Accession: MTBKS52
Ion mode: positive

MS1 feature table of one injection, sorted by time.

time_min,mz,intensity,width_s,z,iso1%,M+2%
16.76,539.526,3.0e1,8,-,-,-
16.76,557.465,1.7e1,7,-,-,-
16.76,726.693,1.2e1,3,-,-,-
16.77,607.582,5.3e1,4,-,-,-
16.77,688.667,4.6e1,10,-,-,-
16.77,526.527,3.1e1,2,-,-,-
16.77,147.930,1.3e1,6,-,-,-
16.77,440.941,1.0e1,3,-,-,-
16.78,635.621,4.7e1,7,-,-,-
16.78,567.548,4.1e1,6,-,-,-
16.78,682.643,3.5e1,7,-,-,-
16.78,546.490,3.1e1,8,-,-,-
16.78,701.639,2.4e1,3,-,-,-
16.78,561.509,2.3e1,4,-,-,-
16.78,487.358,1.7e1,3,-,-,-
16.79,563.517,3.9e1,12,-,-,-
16.79,659.627,3.8e1,5,-,-,-
16.79,571.494,3.7e1,4,-,-,-
16.79,534.489,3.4e1,7,-,-,-
16.79,304.969,3.2e1,16,-,-,-
16.79,698.649,2.7e1,8,-,-,-
16.79,730.714,2.6e1,7,-,-,-
16.79,498.498,2.4e1,6,-,-,-
16.79,436.345,2.0e1,3,-,-,-
16.79,509.474,1.6e1,4,-,-,-
16.79,500.505,1.5e1,5,-,-,-
16.79,556.447,1.1e1,5,-,-,-
16.79,624.640,5.7e1,6,-,-,-
16.79,678.676,4.7e1,4,-,-,-
16.79,553.537,3.4e1,13,-,-,-
16.79,542.116,3.3e1,6,-,-,-
16.79,615.546,3.2e1,11,-,-,-
16.79,508.474,2.8e1,9,-,-,-
16.79,585.499,2.1e1,6,-,-,-
16.79,186.149,2.1e1,13,-,-,-
16.79,103.954,1.9e1,9,-,-,-
16.79,514.523,1.5e1,4,-,-,-
16.80,541.120,5.7e1,5,-,-,-
16.80,674.651,4.5e1,4,-,-,-
16.80,638.649,4.4e1,11,-,-,-
16.80,441.301,4.1e1,14,1,31,-
16.80,229.139,3.4e1,5,-,-,-
16.80,746.711,2.2e1,5,-,-,-
16.80,558.491,2.1e1,10,-,-,-
16.80,525.512,1.8e1,8,-,-,-
16.80,149.019,1.7e1,7,-,-,-
16.80,304.294,1.7e1,6,-,-,-
16.81,640.564,2.6e1,8,-,-,-
16.81,671.610,2.4e1,12,-,-,-
16.81,543.107,2.1e1,7,-,-,-
16.82,565.539,4.1e1,9,-,-,-
16.82,519.452,1.6e1,8,-,-,-
16.82,501.364,1.4e1,3,-,-,-
16.83,550.524,5.5e1,15,-,-,-
16.83,649.630,4.7e1,6,-,-,-
16.83,694.660,4.5e1,4,-,-,-
16.83,146.980,3.5e1,23,-,-,-
16.83,547.485,2.8e1,15,-,-,-
16.83,535.488,2.5e1,4,-,-,-
16.83,771.734,1.1e1,4,-,-,-
16.84,619.575,5.4e1,3,-,-,-
16.84,633.589,5.2e1,12,-,-,-
16.84,526.522,4.1e1,11,-,-,-
16.84,589.547,3.2e1,8,-,-,-
16.84,355.271,2.0e1,7,-,-,-
16.84,597.502,1.9e1,5,-,-,-
16.84,443.317,1.8e1,4,-,-,-
16.84,383.268,1.7e1,6,-,-,-
16.84,513.522,1.3e1,5,-,-,-
16.84,576.541,5.7e1,13,-,-,-
16.84,393.291,4.7e1,3,-,-,-
16.84,635.612,4.6e1,4,-,-,-
16.84,579.551,4.5e1,15,-,-,-
16.84,574.519,4.4e1,9,-,-,-
16.84,645.598,4.3e1,23,-,-,-
16.84,683.595,1.9e1,6,-,-,-
16.84,471.331,1.6e1,4,-,-,-
16.85,658.616,4.7e1,7,-,-,-
16.85,597.605,3.1e1,10,-,-,-
16.85,716.684,2.9e1,15,-,-,-
16.85,691.695,2.5e1,5,-,-,-
16.85,112.087,2.1e1,4,-,-,-
16.85,494.471,1.8e1,4,-,-,-
16.86,522.490,3.7e1,4,-,-,-
16.86,570.582,3.1e1,6,-,-,-
16.86,512.513,2.8e1,5,-,-,-
16.86,546.496,2.8e1,4,-,-,-
16.86,600.542,2.8e1,10,-,-,-
16.86,629.564,2.8e1,7,-,-,-
16.86,707.686,2.7e1,4,-,-,-
16.86,583.587,2.6e1,6,-,-,-
16.86,651.544,1.9e1,7,-,-,-
16.86,543.453,1.7e1,3,-,-,-
16.86,492.447,1.5e1,3,-,-,-
16.86,440.934,1.0e1,5,-,-,-
16.87,391.284,4.3e1,6,-,-,-
16.87,708.678,4.0e1,7,-,-,-
16.87,577.544,3.2e1,10,-,-,-
16.87,383.273,1.5e1,6,-,-,-
16.87,111.018,1.1e1,3,-,-,-
16.88,588.534,5.2e1,2,-,-,-
16.88,562.524,5.0e1,13,-,-,-
16.88,676.656,4.9e1,7,-,-,-
16.88,399.304,2.9e1,14,-,-,-
16.88,612.641,2.3e1,6,-,-,-
16.88,667.576,2.2e1,5,-,-,-
16.88,521.478,2.1e1,6,-,-,-
16.88,759.713,1.8e1,4,-,-,-
16.88,821.529,1.5e1,3,-,-,-
16.89,554.557,5.6e1,9,-,-,-
16.89,690.667,5.4e1,11,-,-,-
16.89,561.502,3.8e1,3,-,-,-
16.89,718.703,2.9e1,4,-,-,-
16.89,654.676,1.9e1,5,-,-,-
16.89,484.487,1.8e1,6,-,-,-
16.90,678.672,5.6e1,4,-,-,-
16.90,273.163,4.7e1,13,-,-,-
16.90,548.502,4.5e1,6,-,-,-
16.90,686.645,4.3e1,6,-,-,-
16.90,629.576,3.9e1,5,-,-,-
16.90,537.509,3.8e1,4,-,-,-
16.90,586.524,3.4e1,4,-,-,-
16.90,362.921,2.8e1,7,-,-,-
16.90,215.121,2.8e1,4,-,-,-
16.90,469.907,2.7e1,4,-,-,-
16.90,735.650,1.0e1,4,-,-,-
16.90,678.665,5.1e1,6,-,-,-
16.90,641.574,3.8e1,5,-,-,-
16.90,577.534,3.6e1,4,-,-,-
16.90,229.141,3.6e1,4,-,-,-
16.90,573.498,3.2e1,5,-,-,-
16.90,520.477,2.6e1,9,-,-,-
16.90,482.454,2.2e1,10,-,-,-
16.90,525.511,2.1e1,6,-,-,-
16.91,633.605,5.0e1,9,-,-,-
16.91,688.647,5.0e1,4,-,-,-
16.91,158.964,4.3e1,12,-,-,-
16.91,626.559,3.7e1,8,-,-,-
16.91,539.529,3.0e1,5,-,-,-
16.91,625.518,2.2e1,4,-,-,-
16.91,875.695,1.7e1,5,-,-,-
16.91,355.277,1.6e1,4,-,-,-
16.91,197.972,1.5e1,5,-,-,-
16.91,112.082,1.3e1,4,-,-,-
16.92,666.671,5.1e1,6,-,-,-
16.92,575.525,3.3e1,5,-,-,-
16.92,732.718,2.2e1,4,-,-,-
16.92,170.094,1.3e1,6,-,-,-
16.93,619.587,5.1e1,6,-,-,-
16.93,704.691,4.5e1,10,-,-,-
16.93,584.590,3.9e1,6,-,-,-
16.93,567.561,3.8e1,4,-,-,-
16.93,326.874,1.9e1,3,-,-,-
16.93,543.460,1.5e1,7,-,-,-
16.93,421.333,1.4e1,3,-,-,-
16.94,628.560,4.3e1,5,-,-,-
16.94,617.565,4.1e1,8,-,-,-
16.94,603.556,4.1e1,12,-,-,-
16.94,551.532,3.7e1,5,-,-,-
16.94,651.647,3.6e1,10,-,-,-
16.94,522.495,3.2e1,7,-,-,-
16.94,215.127,3.1e1,4,-,-,-
16.94,673.633,3.0e1,11,-,-,-
16.94,541.549,1.9e1,6,-,-,-
16.94,359.225,1.6e1,5,-,-,-
16.94,486.504,1.2e1,8,-,-,-
16.95,645.595,3.9e1,4,-,-,-
16.95,569.574,2.8e1,4,-,-,-
16.95,102.129,2.7e1,13,-,-,-
16.95,558.499,2.4e1,7,-,-,-
16.95,471.320,2.3e1,4,-,-,-
16.95,598.624,2.2e1,5,-,-,-
16.95,674.650,4.9e1,5,-,-,-
16.95,631.584,4.2e1,2,-,-,-
16.95,567.549,3.9e1,3,-,-,-
16.95,647.626,3.6e1,5,-,-,-
16.95,430.910,3.1e1,21,-,-,-
16.95,498.495,2.4e1,7,-,-,-
16.95,362.928,2.0e1,3,-,-,-
16.95,663.468,1.7e1,3,-,-,-
16.95,652.535,1.5e1,4,-,-,-
16.95,428.286,1.2e1,4,-,-,-
16.96,581.572,3.7e1,16,-,-,-
16.96,103.953,1.5e1,4,-,-,-
16.97,653.671,3.6e1,15,-,-,-
16.97,573.507,2.2e1,3,-,-,-
16.97,594.398,1.9e1,4,-,-,-
16.98,624.633,5.7e1,7,-,-,-
16.98,975.548,1.9e1,4,-,-,-
16.99,193.156,3.1e1,4,-,-,-
16.99,611.621,3.1e1,8,-,-,-
16.99,532.476,2.0e1,4,-,-,-
16.99,504.443,1.9e1,3,-,-,-
16.99,149.021,1.3e1,3,-,-,-
17.00,698.648,5.2e1,7,-,-,-
17.00,613.502,5.0e1,7,-,-,-
17.00,226.178,4.7e1,4,-,-,-
17.00,342.071,4.0e1,3,-,-,-
17.00,392.313,2.3e1,3,-,-,-
17.00,452.390,1.1e1,4,-,-,-
17.01,211.167,3.1e1,4,-,-,-
17.01,304.308,2.9e1,3,-,-,-
17.01,427.297,2.5e1,4,-,-,-
17.01,249.174,2.2e1,4,-,-,-
17.01,149.025,1.7e1,4,-,-,-
17.02,617.574,3.9e1,3,-,-,-
17.02,1028.553,3.4e1,8,-,-,-
17.02,393.300,2.8e1,4,-,-,-
17.02,391.284,2.6e1,7,-,-,-
17.02,520.486,2.4e1,4,-,-,-
17.02,1066.552,2.0e1,4,-,-,-
17.02,956.612,1.9e1,4,-,-,-
17.02,733.727,1.6e1,6,-,-,-
17.02,1022.647,1.0e1,4,-,-,-
17.03,621.425,4.9e1,5,-,-,-
17.03,657.586,3.7e1,4,-,-,-
17.03,531.379,2.5e1,11,-,-,-
17.03,976.567,2.0e1,4,-,-,-
17.03,1066.569,2.0e1,5,1,70,-
17.03,521.479,1.7e1,6,-,-,-
17.04,658.615,5.7e1,5,-,-,-
17.04,575.515,4.1e1,8,-,-,-
17.04,718.708,3.7e1,7,-,-,-
17.04,584.601,3.5e1,4,-,-,-
17.04,482.464,3.1e1,4,-,-,-
17.04,685.634,2.6e1,5,-,-,-
17.05,652.662,5.7e1,7,-,-,-
17.05,1027.550,4.4e1,5,-,-,-
17.05,496.481,2.8e1,3,-,-,-
17.05,401.934,2.6e1,8,-,-,-
17.05,558.492,2.4e1,3,-,-,-
17.05,575.402,1.9e1,6,-,-,-
17.05,468.454,1.3e1,3,-,-,-
17.06,702.671,5.1e1,5,-,-,-
17.06,631.578,4.4e1,5,-,-,-
17.06,677.650,4.3e1,4,-,-,-
17.06,854.454,3.7e1,3,-,-,-
17.06,599.515,3.6e1,7,-,-,-
17.06,627.548,3.1e1,5,-,-,-
17.06,569.585,3.0e1,8,-,-,-
17.06,1007.553,1.3e1,4,-,-,-
17.06,614.554,5.7e1,4,-,-,-
17.06,548.509,5.5e1,8,-,-,-
17.06,666.671,5.4e1,4,-,-,-
17.06,656.605,5.2e1,8,-,-,-
17.06,615.535,4.3e1,4,-,-,-
17.06,546.489,3.6e1,11,-,-,-
17.06,182.190,3.4e1,10,-,-,-
17.06,506.467,2.5e1,6,-,-,-
17.06,711.646,2.3e1,5,-,-,-
17.06,598.628,2.3e1,3,-,-,-
17.06,186.146,2.2e1,4,-,-,-
17.06,505.445,1.7e1,5,-,-,-
17.06,490.423,1.4e1,8,-,-,-
17.06,929.541,1.3e1,6,-,-,-
17.07,680.696,4.5e1,8,-,-,-
17.07,589.539,4.4e1,11,-,-,-
17.07,661.640,4.2e1,9,-,-,-
17.07,746.717,3.1e1,4,-,-,-
17.07,545.464,3.0e1,7,-,-,-
17.07,915.452,2.6e1,8,-,-,-
17.07,355.279,2.3e1,5,-,-,-
17.08,647.622,5.8e1,9,-,-,-
17.08,688.666,4.9e1,4,-,-,-
17.08,512.516,4.3e1,9,-,-,-
17.08,643.583,3.4e1,11,-,-,-
17.08,498.499,3.4e1,12,-,-,-
17.08,561.506,3.0e1,10,-,-,-
17.08,518.454,2.6e1,2,-,-,-
17.08,515.348,1.9e1,5,-,-,-
17.09,714.664,5.1e1,4,-,-,-
17.09,549.499,4.5e1,5,-,-,-
17.09,728.691,3.5e1,7,-,-,-
17.09,598.621,3.5e1,4,-,-,-
17.09,547.491,3.1e1,12,-,-,-
17.09,532.478,2.9e1,10,-,-,-
17.09,736.743,2.1e1,4,-,-,-
17.09,771.694,1.2e1,3,-,-,-
17.10,534.484,4.6e1,4,-,-,-
17.10,859.601,3.3e1,5,-,-,-
17.10,673.631,3.1e1,7,-,-,-
17.10,511.499,2.1e1,2,-,-,-
17.10,769.697,1.8e1,7,-,-,-
17.10,315.180,1.4e1,4,-,-,-
17.11,628.569,5.8e1,16,-,-,-
17.11,714.685,4.7e1,3,-,-,-
17.11,560.511,4.6e1,16,-,-,-
17.11,102.127,3.3e1,15,-,-,-
17.11,733.693,3.1e1,4,-,-,-
17.11,731.716,2.5e1,6,-,-,-
17.11,701.394,2.0e1,5,-,-,-
17.11,559.373,1.9e1,6,-,-,-
17.11,486.491,1.4e1,7,-,-,-
17.11,491.422,1.4e1,11,-,-,-
17.12,702.679,5.9e1,6,-,-,-
17.12,684.629,5.3e1,9,-,-,-
17.12,399.304,4.5e1,7,-,-,-
17.12,665.645,4.3e1,5,-,-,-
17.12,601.532,3.7e1,10,-,-,-
17.12,487.349,3.6e1,5,-,-,-
17.12,713.650,2.2e1,8,-,-,-
17.12,802.789,1.6e1,7,-,-,-
17.12,688.652,5.9e1,3,-,-,-
17.12,524.515,5.9e1,11,-,-,-
17.12,666.680,5.3e1,3,-,-,-
17.12,421.330,4.5e1,2,-,-,-
17.12,629.569,4.1e1,10,-,-,-
17.12,736.521,3.4e1,5,-,-,-
17.12,655.578,2.8e1,9,-,-,-
17.12,742.706,2.5e1,7,-,-,-
17.12,537.902,1.8e1,6,-,-,-
17.13,567.561,4.9e1,10,-,-,-
17.13,565.533,4.8e1,8,-,-,-
17.13,575.531,4.3e1,4,-,-,-
17.13,708.719,3.9e1,9,-,-,-
17.13,102.092,2.1e1,5,-,-,-
17.13,527.530,1.8e1,4,-,-,-
17.13,503.427,1.4e1,5,-,-,-
17.14,574.516,5.1e1,11,-,-,-
17.14,413.267,4.9e1,7,-,-,-
17.14,534.495,4.5e1,23,-,-,-
17.14,625.647,3.3e1,6,-,-,-
17.14,698.214,2.5e1,4,-,-,-
17.14,894.484,1.8e1,3,-,-,-
17.15,512.507,3.9e1,22,-,-,-
17.15,464.378,3.5e1,8,-,-,-
17.15,681.690,2.9e1,4,-,-,-
17.15,683.622,2.9e1,7,-,-,-
17.15,726.684,2.8e1,10,-,-,-
17.15,854.435,2.6e1,4,-,-,-
17.15,625.522,2.4e1,3,-,-,-
17.15,702.856,1.2e1,6,-,-,-
17.16,684.195,4.8e1,8,1,62,60
17.16,304.969,3.7e1,9,-,-,-
17.16,675.664,3.4e1,4,-,-,-
17.16,671.616,3.4e1,11,-,-,-
17.16,571.481,3.0e1,3,-,-,-
17.16,754.713,3.0e1,9,-,-,-
17.16,584.484,2.5e1,9,-,-,-
17.16,484.484,2.4e1,6,-,-,-
17.16,698.204,2.4e1,5,-,-,-
17.16,326.875,2.0e1,9,-,-,-
17.16,689.152,1.9e1,4,-,-,-
17.17,642.583,5.7e1,13,-,-,-
17.17,656.594,5.2e1,6,-,-,-
17.17,716.693,4.9e1,3,-,-,-
17.17,600.537,4.7e1,13,-,-,-
17.17,730.703,4.6e1,11,-,-,-
17.17,673.642,4.1e1,6,-,-,-
17.17,508.476,3.9e1,5,-,-,-
17.17,701.674,2.5e1,5,-,-,-
17.17,544.474,2.2e1,6,-,-,-
17.17,462.843,1.9e1,8,-,-,-
17.17,700.208,1.7e1,6,-,-,-
17.17,589.540,5.3e1,4,-,-,-
17.17,641.567,3.7e1,7,-,-,-
17.17,537.503,3.4e1,5,-,-,-
17.17,687.642,3.1e1,8,-,-,-
17.17,587.520,3.0e1,6,-,-,-
17.17,525.510,2.3e1,4,-,-,-
17.17,197.974,2.1e1,10,-,-,-
17.17,651.538,1.9e1,3,-,-,-
17.18,661.622,5.5e1,6,-,-,-
17.18,526.524,5.4e1,9,-,-,-
17.18,579.560,5.3e1,7,-,-,-
17.18,510.497,3.8e1,5,-,-,-
17.18,605.899,2.6e1,3,-,-,-
17.18,729.706,2.1e1,3,-,-,-
17.18,802.773,2.0e1,3,-,-,-
17.18,595.465,2.0e1,6,-,-,-
17.18,752.705,1.6e1,9,-,-,-
17.19,443.317,5.7e1,11,-,-,-
17.19,603.555,5.5e1,8,-,-,-
17.19,645.604,5.3e1,10,-,-,-
17.19,584.588,3.9e1,3,-,-,-
17.19,555.559,3.5e1,10,-,-,-
17.20,614.547,5.3e1,5,-,-,-
17.20,601.530,4.4e1,5,-,-,-
17.20,651.646,4.4e1,7,-,-,-
17.20,677.663,4.4e1,11,-,-,-
17.20,362.919,4.1e1,12,-,-,-
17.20,546.489,3.9e1,4,-,-,-
17.20,146.982,2.8e1,10,-,-,-
17.20,667.679,2.7e1,3,-,-,-
17.20,541.554,2.4e1,5,-,-,-
17.20,482.461,2.3e1,7,-,-,-
17.20,527.539,2.0e1,2,-,-,-
17.20,1027.543,1.4e1,3,-,-,-
17.21,273.162,5.6e1,6,-,-,-
17.21,575.520,4.4e1,5,-,-,-
17.21,551.521,4.3e1,12,-,-,-
17.21,839.604,1.9e1,4,-,-,-
17.21,103.957,1.8e1,23,-,-,-
17.22,574.524,5.5e1,17,-,-,-
17.22,708.687,5.4e1,4,-,-,-
17.22,659.609,5.1e1,6,-,-,-
17.22,567.560,4.8e1,16,-,-,-
17.22,531.383,4.2e1,5,-,-,-
17.22,512.514,4.2e1,12,-,-,-
17.22,744.710,3.8e1,4,-,-,-
